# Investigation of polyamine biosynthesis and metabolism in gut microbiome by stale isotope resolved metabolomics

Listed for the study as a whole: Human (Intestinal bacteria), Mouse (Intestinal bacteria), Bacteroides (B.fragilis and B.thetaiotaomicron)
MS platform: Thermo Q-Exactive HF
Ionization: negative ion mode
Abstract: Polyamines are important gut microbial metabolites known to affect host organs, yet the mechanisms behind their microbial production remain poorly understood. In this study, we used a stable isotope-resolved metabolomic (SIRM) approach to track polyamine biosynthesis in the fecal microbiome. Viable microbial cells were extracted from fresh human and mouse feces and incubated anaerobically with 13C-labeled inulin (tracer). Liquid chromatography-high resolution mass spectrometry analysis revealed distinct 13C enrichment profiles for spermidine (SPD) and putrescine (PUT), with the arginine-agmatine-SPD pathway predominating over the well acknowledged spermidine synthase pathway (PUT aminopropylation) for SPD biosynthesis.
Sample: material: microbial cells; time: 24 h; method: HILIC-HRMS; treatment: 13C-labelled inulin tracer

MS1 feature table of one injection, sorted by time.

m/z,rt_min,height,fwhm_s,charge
61.9944,17.56,1.9e6,2,-
68.9936,17.56,1.8e6,2,-
93.0322,17.56,7.5e5,2,-
166.9960,17.56,5.1e5,2,-
166.9855,17.59,6.7e5,1,-
121.0270,17.59,4.6e5,7,-
61.9943,17.61,1.3e6,2,-
61.9862,17.62,2.7e6,5,-
68.9935,17.62,1.4e6,4,-
84.0068,17.65,8.6e5,6,-
68.9935,17.66,1.7e6,1,-
65.0124,17.66,9.5e5,10,-
61.9862,17.66,4.9e6,2,-
101.0584,17.66,2.2e6,5,-
115.0740,17.66,1.4e6,5,-
96.9672,17.66,9.9e5,2,-
93.0322,17.66,6.7e5,9,-
87.0428,17.66,6.4e5,8,-
59.0118,17.66,6.4e5,4,-
143.1052,17.66,5.2e5,2,-
143.1052,17.69,5.0e5,5,-
68.9936,17.71,1.3e6,3,-
91.0197,17.72,3.4e6,3,-
101.0584,17.74,1.6e6,3,-
115.0740,17.75,1.2e6,2,-
68.9935,17.75,1.4e6,4,-
65.0124,17.75,9.7e5,6,-
59.0118,17.75,5.5e5,4,-
68.9935,17.80,1.5e6,2,-
59.0118,17.80,5.3e5,4,-
91.0197,17.82,4.2e6,3,-
61.9943,17.84,2.1e6,4,-
68.9935,17.84,1.5e6,3,-
115.0740,17.84,1.3e6,5,-
143.1052,17.84,5.0e5,6,1
91.0197,17.88,5.2e6,4,1
61.9862,17.88,3.3e6,9,-
101.0584,17.88,2.4e6,11,-
93.0322,17.88,7.1e5,3,-
62.9952,17.89,1.5e6,5,-
